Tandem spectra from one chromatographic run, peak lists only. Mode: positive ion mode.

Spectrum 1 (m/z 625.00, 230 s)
m/z	INTENSITY
149.0238	4
156.0769	8
177.0992	5
437.2357	100
438.2391	19
451.2145	7
453.2099	7
493.2991	7
505.2993	7
584.4385	6

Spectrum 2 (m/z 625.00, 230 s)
m/z	INTENSITY
110.0707	5
133.0869	4
136.0763	4
137.0843	4
156.0772	9
177.0992	6
437.2356	100
438.2390	19
451.2152	7
453.2104	7
493.2983	5
505.2997	8
507.3143	4
584.4382	5

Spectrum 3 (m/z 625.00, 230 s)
m/z	INTENSITY
110.0709	6
120.0807	5
133.0868	4
137.0842	5
156.0770	12
177.0992	6
437.2355	100
438.2394	19
451.2150	7
453.2092	7
493.2987	4
505.2991	6
507.3150	7
584.4374	5

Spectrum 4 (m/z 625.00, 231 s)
m/z	INTENSITY
110.0707	6
136.0768	4
137.0846	4
156.0773	11
177.0992	5
437.2361	100
438.2395	19
451.2150	6
453.2098	7
493.2995	5
507.3149	6

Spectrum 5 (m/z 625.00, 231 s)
m/z	INTENSITY
110.0709	4
133.0866	6
137.0845	4
156.0772	9
177.1037	5
393.2012	5
437.2352	100
438.2400	19
451.2144	8
453.2095	10
493.2987	6
507.3151	7

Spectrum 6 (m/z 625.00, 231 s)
m/z	INTENSITY
133.0869	5
156.0773	5
437.2361	100
438.2385	17
451.2152	7
453.2101	9
507.3153	5

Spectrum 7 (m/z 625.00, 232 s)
m/z	INTENSITY
120.0805	4
133.0872	4
136.0762	4
137.0843	6
156.0772	5
177.1032	4
203.0818	7
222.1489	5
437.2359	100
438.2392	20
451.2147	9
453.2097	7
507.3152	8
584.4384	5

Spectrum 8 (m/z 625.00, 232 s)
m/z	INTENSITY
120.0804	8
136.0764	7
137.0840	9
156.0774	9
177.1010	7
203.0819	12
222.1488	7
437.2352	100
438.2391	19
441.1768	6
451.2147	9
453.2099	7
507.3151	19
584.4373	10

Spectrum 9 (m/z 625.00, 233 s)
m/z	INTENSITY
110.0706	14
114.0915	12
120.0807	16
137.0845	14
156.0776	23
177.0990	13
203.0818	20
395.2155	17
437.2354	100
438.2387	18
507.3152	52
508.3180	13
584.4380	26
619.4155	16

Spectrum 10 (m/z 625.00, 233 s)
m/z	INTENSITY
110.0702	21
114.0917	21
120.0804	23
156.0766	34
177.0964	19
203.0820	19
395.2151	33
437.2322	53
505.2994	23
507.3150	100
508.3178	26
584.4379	48
592.3676	19
619.4147	29

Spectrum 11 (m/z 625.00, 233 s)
m/z	INTENSITY
110.0708	20
114.0921	21
120.0803	17
156.0770	33
177.0950	15
192.1021	21
395.2150	32
480.2665	14
505.2988	27
507.3148	100
508.3179	26
584.4382	39
592.3673	14
619.4149	27

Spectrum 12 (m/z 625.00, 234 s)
m/z	INTENSITY
110.0707	18
114.0914	17
150.0917	14
156.0771	34
184.0738	13
192.1023	23
335.1945	13
395.2146	30
437.2011	14
505.2988	24
507.3149	100
508.3179	26
584.4376	34
619.4144	29

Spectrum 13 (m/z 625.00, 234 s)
m/z	INTENSITY
110.0712	23
114.0916	16
146.0612	12
150.0916	12
156.0772	42
184.0742	12
192.1023	23
395.2159	28
437.2013	12
505.2999	18
507.3156	100
508.3182	26
584.4379	30
619.4159	28

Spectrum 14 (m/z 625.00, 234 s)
m/z	INTENSITY
110.0711	19
114.0916	11
146.0607	8
150.0918	10
156.0773	35
184.0739	9
192.1022	20
395.2152	22
437.2017	9
505.2998	10
507.3152	100
508.3183	26
584.4378	24
619.4153	24

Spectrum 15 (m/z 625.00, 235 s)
m/z	INTENSITY
110.0712	10
114.0919	9
150.0914	6
156.0771	19
184.0735	6
192.1020	16
395.2151	15
437.1998	6
485.3333	6
507.3157	100
508.3185	25
584.4382	15
619.4150	17
620.4180	6

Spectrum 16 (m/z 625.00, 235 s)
m/z	INTENSITY
110.0710	6
114.0917	8
150.0915	6
156.0773	11
184.0737	6
192.1023	15
395.2150	15
485.3338	7
507.3150	100
508.3185	26
523.2880	5
584.4379	14
619.4152	15
620.4185	5

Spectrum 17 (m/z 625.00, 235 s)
m/z	INTENSITY
114.0916	8
135.0803	5
150.0918	7
156.0775	7
184.0740	6
192.1023	17
395.2150	21
485.3336	7
507.3152	100
508.3186	25
523.2864	5
584.4380	16
619.4152	18
620.4178	6

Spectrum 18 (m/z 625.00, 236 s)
m/z	INTENSITY
114.0915	12
135.0807	8
184.0740	8
192.1023	18
228.1595	9
395.2147	41
396.2179	8
505.2989	9
507.3149	100
508.3182	25
584.4378	24
585.4410	8
619.4149	28
620.4177	10

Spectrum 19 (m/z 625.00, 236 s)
m/z	INTENSITY
114.0917	18
135.0806	8
184.0735	7
192.1024	13
228.1604	12
395.2153	57
396.2184	11
505.2999	13
507.3151	100
508.3181	26
584.4382	28
585.4409	9
619.4153	46
620.4189	15

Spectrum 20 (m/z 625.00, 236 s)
m/z	INTENSITY
114.0916	19
135.0806	9
184.0739	10
228.1595	12
395.2155	56
396.2185	11
447.1836	8
505.3000	11
507.3152	100
508.3182	26
584.4377	24
592.3671	8
619.4154	51
620.4181	18

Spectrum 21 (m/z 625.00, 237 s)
m/z	INTENSITY
114.0915	13
135.0806	9
184.0737	11
228.1595	7
395.2154	38
396.2183	7
408.2462	8
505.2991	7
507.3148	100
508.3181	26
584.4385	15
592.3675	9
619.4150	44
620.4182	14

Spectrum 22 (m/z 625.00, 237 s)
m/z	INTENSITY
104.1075	7
114.0916	10
120.0807	6
135.0805	7
184.0737	14
395.2159	23
484.2318	7
485.3345	7
507.3154	100
508.3184	26
584.4382	10
592.3685	7
619.4155	31
620.4185	10

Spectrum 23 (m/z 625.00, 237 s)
m/z	INTENSITY
104.1074	8
114.0915	8
120.0804	5
184.0735	14
395.2154	14
484.2302	9
485.3335	7
507.3149	100
508.3181	26
523.2866	5
584.4369	8
592.3676	5
619.4153	25
620.4183	8

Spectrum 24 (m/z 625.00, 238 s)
m/z	INTENSITY
104.1076	6
114.0919	7
184.0739	11
395.2157	10
484.2318	7
485.3339	8
507.3156	100
508.3185	26
509.3205	4
523.2872	5
584.4384	9
619.4160	23
620.4184	7

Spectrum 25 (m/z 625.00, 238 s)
m/z	INTENSITY
114.0917	7
184.0739	7
395.2157	12
484.2310	5
485.3336	8
507.3154	100
508.3185	26
523.2872	4
584.4376	9
619.4152	20
620.4185	6

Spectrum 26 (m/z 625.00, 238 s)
m/z	INTENSITY
114.0919	8
184.0736	4
347.1682	4
395.2156	15
485.3335	7
507.3156	100
508.3186	26
509.3210	4
523.2862	4
584.4385	8
619.4155	16
620.4188	5

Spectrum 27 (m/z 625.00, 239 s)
m/z	INTENSITY
114.0918	8
347.1678	6
395.2154	18
481.2609	4
485.3334	7
507.3155	100
508.3185	26
509.3221	4
523.2874	4
584.4390	7
619.4151	15
620.4191	5

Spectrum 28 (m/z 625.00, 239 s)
m/z	INTENSITY
114.0917	8
333.1894	6
347.1674	7
395.2155	21
396.2185	4
481.2619	13
485.3340	7
495.2416	5
507.3155	100
508.3185	25
523.2872	5
584.4385	7
619.4158	16
620.4185	5

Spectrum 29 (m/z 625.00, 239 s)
m/z	INTENSITY
114.0917	7
156.0773	6
333.1886	9
347.1679	8
395.2155	23
481.2619	32
482.2654	7
485.3341	7
495.2416	7
507.3154	100
508.3186	25
584.4373	7
619.4150	18
620.4192	6

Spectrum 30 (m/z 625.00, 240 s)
m/z	INTENSITY
114.0921	6
156.0770	5
333.1891	10
347.1681	5
395.2155	17
481.2621	48
482.2658	10
485.3336	7
495.2422	7
507.3155	100
508.3185	26
584.4379	6
619.4155	19
620.4182	7

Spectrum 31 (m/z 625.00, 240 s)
m/z	INTENSITY
114.0917	5
156.0775	4
333.1891	6
395.2152	7
481.2619	52
482.2657	11
485.3338	7
495.2411	5
497.2368	4
507.3152	100
508.3184	27
509.3216	4
619.4151	19
620.4180	6

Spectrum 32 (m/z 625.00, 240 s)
m/z	INTENSITY
114.0918	4
317.0656	5
481.2619	57
482.2657	12
485.3339	8
495.2408	5
497.2353	5
507.3152	100
508.3185	27
509.3206	4
619.4147	18
620.4185	6

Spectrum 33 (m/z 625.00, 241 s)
m/z	INTENSITY
114.0918	4
317.0655	7
479.1187	6
481.2622	71
482.2657	15
485.3335	8
495.2417	5
497.2357	6
507.3156	100
508.3185	26
509.3214	4
523.2863	4
619.4154	21
620.4178	7

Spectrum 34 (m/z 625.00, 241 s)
m/z	INTENSITY
114.0919	5
317.0659	8
336.2262	4
479.1185	8
481.2620	89
482.2656	18
485.3335	7
495.2410	6
497.2361	7
507.3152	100
508.3183	26
509.3214	4
619.4150	28
620.4183	9

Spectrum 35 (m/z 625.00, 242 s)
m/z	INTENSITY
114.0918	6
133.0869	5
317.0657	8
336.2249	7
479.1190	7
481.2618	99
482.2653	20
485.3327	7
495.2419	7
497.2363	8
507.3150	100
508.3181	25
619.4147	33
620.4180	11

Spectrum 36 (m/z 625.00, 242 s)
m/z	INTENSITY
114.0913	6
133.0870	5
317.0656	5
336.2253	8
481.2622	100
482.2653	21
485.3339	6
495.2417	5
497.2362	8
507.3150	91
508.3187	23
606.3834	6
619.4151	32
620.4183	10

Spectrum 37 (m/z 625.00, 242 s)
m/z	INTENSITY
114.0916	4
133.0863	4
336.2260	7
457.1692	5
481.2622	100
482.2656	21
483.2673	4
497.2357	8
507.3151	56
508.3183	14
606.3843	6
619.4153	25
620.4180	8

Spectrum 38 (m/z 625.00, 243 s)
m/z	INTENSITY
133.0867	6
336.2262	6
457.1691	7
459.2806	4
481.2621	100
482.2662	17
483.2714	4
495.2418	5
497.2365	11
507.3156	43
508.3184	11
606.3833	4
619.4154	21
620.4183	7

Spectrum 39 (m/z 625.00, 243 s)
m/z	INTENSITY
133.0866	5
336.2257	4
457.1685	5
481.2625	100
482.2660	18
495.2415	5
497.2359	8
507.3152	30
508.3185	7
619.4152	11

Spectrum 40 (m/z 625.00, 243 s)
m/z	INTENSITY
336.2257	4
481.2622	100
482.2656	19
495.2414	6
497.2366	6
507.3156	32
508.3188	8
619.4156	9

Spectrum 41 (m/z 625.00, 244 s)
m/z	INTENSITY
114.0918	6
133.0869	4
336.2260	11
457.1685	4
481.2622	100
482.2659	21
485.3331	6
495.2415	11
497.2361	8
507.3153	92
508.3185	24
606.3836	5
619.4152	20
620.4174	6

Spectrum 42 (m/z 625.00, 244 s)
m/z	INTENSITY
114.0917	7
336.2253	14
337.2232	4
481.2617	46
482.2654	9
485.3335	6
494.2834	5
495.2415	6
506.2837	4
507.3153	100
508.3185	26
606.3839	7
619.4146	22
620.4183	7

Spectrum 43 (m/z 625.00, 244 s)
m/z	INTENSITY
114.0920	12
248.1650	7
335.1937	6
336.2259	32
337.2259	7
481.2601	23
485.3330	5
494.2835	10
506.2827	5
507.3148	100
508.3181	25
606.3832	10
619.4139	30
620.4177	10

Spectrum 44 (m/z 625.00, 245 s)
m/z	INTENSITY
114.0916	28
156.0767	9
248.1652	17
336.2261	100
337.2272	18
481.2592	13
494.2834	21
506.2844	9
507.3152	98
508.3179	24
606.3842	18
618.3838	10
619.4146	50
620.4187	16

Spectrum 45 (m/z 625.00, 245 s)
m/z	INTENSITY
91.0546	7
114.0918	27
156.0776	8
248.1651	19
336.2262	100
337.2278	18
481.2270	7
494.2835	14
507.3147	36
508.3177	10
606.3842	13
618.3837	7
619.4142	35
620.4180	12

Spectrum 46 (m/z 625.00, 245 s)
m/z	INTENSITY
91.0541	9
114.0914	24
120.0805	9
156.0766	10
248.1649	28
336.2260	100
337.2278	17
481.2268	9
494.2831	13
507.3132	18
534.3619	10
606.3831	14
619.4134	33
620.4167	11

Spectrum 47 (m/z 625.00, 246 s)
m/z	INTENSITY
91.0548	16
114.0918	29
146.0606	14
156.0770	17
248.1652	42
336.2260	100
337.2281	17
481.2276	17
494.2835	19
507.3138	13
534.3630	17
606.3840	33
619.4135	48
620.4164	16

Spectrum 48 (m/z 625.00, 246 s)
m/z	INTENSITY
91.0544	29
114.0914	33
146.0608	29
156.0770	30
248.1646	49
287.0556	37
336.2260	88
481.2264	32
494.2839	33
506.2841	30
535.1093	31
606.3839	79
619.4136	100
620.4171	34

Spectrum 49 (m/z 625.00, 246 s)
m/z	INTENSITY
91.0545	16
114.0914	15
146.0607	17
156.0768	15
287.0553	26
336.2251	20
481.2259	18
494.2836	29
506.2835	23
535.1088	17
606.3835	51
607.3869	16
619.4144	100
620.4172	33

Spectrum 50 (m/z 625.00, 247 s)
m/z	INTENSITY
91.0544	11
114.0919	11
120.0803	10
146.0607	13
177.0948	11
287.0552	15
481.2254	15
494.2831	30
506.2832	21
535.1077	10
606.3832	36
607.3865	12
619.4147	100
620.4169	36

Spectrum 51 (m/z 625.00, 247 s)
m/z	INTENSITY
91.0547	11
114.0917	11
120.0806	13
146.0612	13
177.0945	11
287.0560	11
422.2616	13
481.2258	17
494.2834	33
506.2834	24
606.3839	36
607.3863	11
619.4152	100
620.4164	34

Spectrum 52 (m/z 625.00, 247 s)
m/z	INTENSITY
114.0918	16
120.0804	17
146.0609	16
184.0739	16
422.2623	18
481.2256	20
494.2838	45
506.2830	38
534.3616	17
565.2825	17
606.3834	58
607.3859	16
619.4142	100
620.4149	36

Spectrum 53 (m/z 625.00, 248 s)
m/z	INTENSITY
114.0920	26
120.0807	30
135.0795	26
177.0948	26
184.0738	37
461.2732	37
480.3036	26
494.2840	49
506.2836	60
565.2844	32
606.3839	100
607.3868	32
619.4138	84
620.4122	35

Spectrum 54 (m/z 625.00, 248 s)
m/z	INTENSITY
100.1122	22
120.0805	26
135.0782	23
146.0609	22
177.0935	21
184.0739	27
301.2491	21
461.2732	41
494.2842	30
506.2837	39
565.2842	24
606.3837	100
607.3861	31
619.4102	33

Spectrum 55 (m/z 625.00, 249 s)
m/z	INTENSITY
114.0920	18
120.0807	22
135.0788	19
146.0607	21
177.0956	19
184.0739	21
201.0993	19
461.2736	50
494.2836	20
506.2839	25
606.3840	100
607.3871	33
618.3843	25
619.3992	19

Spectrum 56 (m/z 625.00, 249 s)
m/z	INTENSITY
91.0549	20
114.0917	18
120.0809	25
135.0800	21
136.0772	20
146.0614	19
177.0954	23
461.2729	46
494.2840	20
506.2842	21
592.4020	20
606.3837	100
607.3862	34
618.3838	34

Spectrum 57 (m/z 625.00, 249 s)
m/z	INTENSITY
91.0544	19
114.0917	21
120.0813	26
135.0793	20
146.0609	20
156.0780	17
317.0660	30
461.2730	33
494.2837	27
506.2834	23
592.4023	17
606.3834	100
607.3860	31
618.3836	43

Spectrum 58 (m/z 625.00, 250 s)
m/z	INTENSITY
120.0806	30
135.0799	28
146.0613	25
317.0663	59
461.2736	25
494.2840	42
506.2835	36
525.2863	34
539.2684	22
606.3834	100
607.3855	30
618.3835	49
619.3854	22
620.3968	23

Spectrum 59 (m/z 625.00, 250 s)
m/z	INTENSITY
114.0917	24
120.0811	33
135.0797	28
146.0608	28
317.0659	71
480.3037	25
494.2832	51
506.2833	52
525.2879	100
539.2678	32
606.3834	80
607.3864	26
618.3832	47
620.3981	31

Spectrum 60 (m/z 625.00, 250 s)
m/z	INTENSITY
114.0916	11
120.0803	15
135.0800	12
146.0614	13
177.0946	12
317.0659	28
494.2834	23
506.2830	23
525.2877	100
526.2910	22
539.2673	20
606.3829	28
618.3834	17
620.3982	17

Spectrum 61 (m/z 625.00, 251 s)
m/z	INTENSITY
114.0919	6
120.0809	9
146.0605	6
177.0939	6
317.0659	11
494.2840	11
506.2827	10
525.2881	100
526.2914	21
539.2669	13
541.2634	10
606.3832	15
618.3831	8
620.3985	12

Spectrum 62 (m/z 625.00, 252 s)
m/z	INTENSITY
133.0871	5
377.2143	4
391.1937	5
525.2885	100
526.2918	22
527.2928	4
539.2672	7
541.2625	9
606.3818	5
620.3987	11

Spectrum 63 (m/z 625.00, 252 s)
m/z	INTENSITY
133.0875	5
377.2143	5
391.1937	5
435.2200	4
525.2881	100
526.2916	23
527.2935	5
539.2669	6
541.2628	9
620.3990	13

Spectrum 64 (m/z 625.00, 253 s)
m/z	INTENSITY
133.0864	5
377.2151	4
391.1934	5
525.2881	100
526.2919	23
527.2939	5
539.2669	4
541.2625	9
620.3994	11

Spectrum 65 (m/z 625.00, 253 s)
m/z	INTENSITY
133.0873	7
377.2147	5
391.1939	5
503.3068	6
525.2886	100
526.2923	22
539.2680	5
541.2622	13
620.3991	12
621.4019	4

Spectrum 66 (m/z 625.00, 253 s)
m/z	INTENSITY
133.0863	5
377.2143	5
503.3054	5
525.2881	100
526.2914	22
527.2933	4
539.2672	4
541.2618	10
620.3984	11

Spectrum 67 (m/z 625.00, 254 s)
m/z	INTENSITY
377.2146	4
525.2880	100
526.2910	22
527.2932	5
539.2675	5
541.2628	7
620.3998	13
621.4028	4

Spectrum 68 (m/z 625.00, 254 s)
m/z	INTENSITY
133.0871	5
135.0805	7
377.2141	8
391.1938	7
506.2829	4
525.2879	100
526.2917	23
527.2932	4
539.2668	11
541.2624	9
606.3827	4
620.3987	33
621.4022	11

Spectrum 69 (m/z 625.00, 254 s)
m/z	INTENSITY
114.0917	9
135.0806	16
377.2144	14
391.1946	16
506.2836	9
525.2877	100
526.2908	21
539.2663	14
541.2625	10
598.4174	8
606.3833	9
618.3826	9
620.3994	76
621.4019	23

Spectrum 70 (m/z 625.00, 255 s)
m/z	INTENSITY
114.0920	12
135.0806	24
377.2144	20
391.1949	22
421.2398	13
506.2833	14
508.2991	12
525.2871	47
526.2917	11
593.3511	11
598.4194	11
618.3832	14
620.3996	100
621.4021	33

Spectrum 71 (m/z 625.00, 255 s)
m/z	INTENSITY
114.0914	9
135.0805	28
377.2143	25
391.1944	19
421.2405	15
435.2194	9
506.2835	14
508.2985	16
525.2836	15
593.3520	11
598.4174	10
618.3828	12
620.3993	100
621.4026	32

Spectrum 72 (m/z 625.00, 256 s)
m/z	INTENSITY
114.0915	9
135.0807	29
149.0237	9
377.2139	27
391.1936	15
421.2405	13
475.3257	9
506.2834	16
508.2989	18
593.3518	10
598.4175	10
618.3834	10
620.3995	100
621.4024	33

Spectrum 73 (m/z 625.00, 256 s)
m/z	INTENSITY
114.0916	7
135.0806	20
149.0238	10
365.1214	7
377.2141	19
391.1942	8
475.3248	8
506.2840	12
508.2990	16
593.3521	7
598.4171	9
618.3831	8
620.3991	100
621.4030	33

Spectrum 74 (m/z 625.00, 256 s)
m/z	INTENSITY
114.0916	7
120.0809	6
135.0804	12
149.0239	10
365.1208	13
377.2149	11
391.1951	6
506.2833	9
508.2990	15
598.4181	9
618.3840	7
620.3993	100
621.4026	33
622.4053	7

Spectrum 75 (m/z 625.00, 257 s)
m/z	INTENSITY
114.0913	6
120.0805	6
135.0802	6
149.0238	8
328.2124	6
365.1212	20
377.2139	7
391.1953	6
506.2839	8
508.2994	14
598.4167	9
620.3995	100
621.4028	33
622.4050	7

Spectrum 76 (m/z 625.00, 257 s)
m/z	INTENSITY
114.0919	5
149.0239	9
328.2126	7
365.1213	26
366.1251	4
377.2141	6
391.1953	6
506.2844	8
508.2992	13
525.2558	5
598.4175	9
620.3997	100
621.4032	33
622.4050	7

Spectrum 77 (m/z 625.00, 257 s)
m/z	INTENSITY
114.0919	6
138.0917	5
149.0235	9
328.2116	6
365.1209	34
366.1252	5
377.2147	8
391.1950	6
506.2838	8
508.2989	17
598.4178	9
620.3990	100
621.4024	34
622.4044	7

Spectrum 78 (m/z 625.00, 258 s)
m/z	INTENSITY
114.0918	5
149.0238	11
156.0773	5
365.1214	37
366.1257	6
377.2148	9
391.1964	5
506.2846	7
508.2997	27
509.3024	7
598.4183	8
620.4000	100
621.4036	33
622.4048	7

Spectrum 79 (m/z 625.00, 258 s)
m/z	INTENSITY
114.0920	5
149.0240	13
156.0772	6
365.1211	42
366.1246	7
377.2141	7
506.2839	5
508.2996	44
509.3028	12
525.2547	5
598.4174	8
620.3997	100
621.4028	33
622.4040	7

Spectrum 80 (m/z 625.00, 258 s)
m/z	INTENSITY
114.0916	5
130.0649	4
149.0237	10
156.0772	5
365.1213	32
366.1255	5
475.3255	5
508.3000	45
509.3029	11
525.2544	4
598.4182	8
620.4001	100
621.4033	33
622.4054	6

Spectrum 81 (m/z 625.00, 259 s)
m/z	INTENSITY
114.0916	4
149.0237	7
156.0772	5
365.1214	27
366.1249	5
475.3256	5
508.2997	35
509.3024	9
525.2552	4
598.4183	9
620.3996	100
621.4033	33
622.4048	7

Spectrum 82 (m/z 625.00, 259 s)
m/z	INTENSITY
114.0916	5
149.0236	5
156.0769	6
248.1649	4
365.1211	31
366.1245	5
475.3248	7
508.2992	28
509.3020	7
598.4174	10
620.3992	100
621.4027	33
622.4043	7

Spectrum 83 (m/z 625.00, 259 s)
m/z	INTENSITY
114.0921	5
156.0775	7
248.1648	6
365.1208	46
366.1248	8
475.3255	10
508.2996	25
509.3025	6
598.4172	11
618.3838	4
620.3994	100
621.4029	33
622.4054	7

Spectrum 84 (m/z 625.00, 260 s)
m/z	INTENSITY
114.0915	5
156.0775	7
248.1656	5
365.1208	71
366.1251	13
475.3254	11
508.2989	24
509.3023	6
569.3134	6
598.4174	11
620.3993	100
621.4028	32
622.4045	7

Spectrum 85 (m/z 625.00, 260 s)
m/z	INTENSITY
114.0917	5
156.0770	7
365.1210	89
366.1245	15
475.3249	8
508.2995	26
509.3021	7
569.3139	17
570.3171	4
598.4177	11
620.3992	100
621.4026	32
622.4043	7

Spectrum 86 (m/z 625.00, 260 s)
m/z	INTENSITY
114.0915	6
156.0773	6
365.1210	74
366.1245	12
475.3249	4
508.2993	36
509.3017	9
569.3141	34
570.3173	8
583.2941	4
598.4180	11
620.3990	100
621.4023	32
622.4045	7

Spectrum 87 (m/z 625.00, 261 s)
m/z	INTENSITY
114.0914	6
156.0772	5
365.1209	50
366.1249	8
508.2992	58
509.3024	15
569.3141	55
570.3175	14
583.2930	5
585.2890	6
598.4175	11
620.3990	100
621.4026	33
622.4046	7

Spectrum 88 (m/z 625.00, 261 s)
m/z	INTENSITY
114.0919	6
156.0774	5
365.1211	25
486.3176	5
508.2993	71
509.3025	18
569.3144	70
570.3179	19
583.2933	5
585.2888	7
598.4183	11
620.3994	100
621.4031	33
622.4050	7

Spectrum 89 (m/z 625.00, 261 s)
m/z	INTENSITY
114.0917	6
365.1212	10
414.3317	5
508.2993	65
509.3026	17
521.3309	5
569.3142	83
570.3173	20
583.2939	6
585.2886	9
598.4178	10
620.3992	100
621.4025	33
622.4049	7

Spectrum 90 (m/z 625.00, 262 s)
m/z	INTENSITY
114.0918	5
414.3326	7
422.2617	5
508.2997	46
509.3024	12
521.3317	5
569.3147	80
570.3177	20
583.2932	5
585.2886	8
598.4175	9
620.3995	100
621.4025	33
622.4042	7

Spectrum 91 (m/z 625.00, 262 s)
m/z	INTENSITY
114.0919	5
414.3326	6
422.2631	6
508.2999	36
509.3028	9
569.3148	85
570.3183	21
571.3206	5
583.2940	5
585.2889	9
598.4182	9
620.3998	100
621.4028	32
622.4051	7

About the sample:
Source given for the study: cover crops
Study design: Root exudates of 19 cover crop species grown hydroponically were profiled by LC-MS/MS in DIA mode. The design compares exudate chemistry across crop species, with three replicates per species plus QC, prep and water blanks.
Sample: method: UPLC T3 column, positive mode, Q-TOF DIA; setting: hydroponic; material: root exudate
Title: CoverCrop RootExudates LCMS/MS DIA
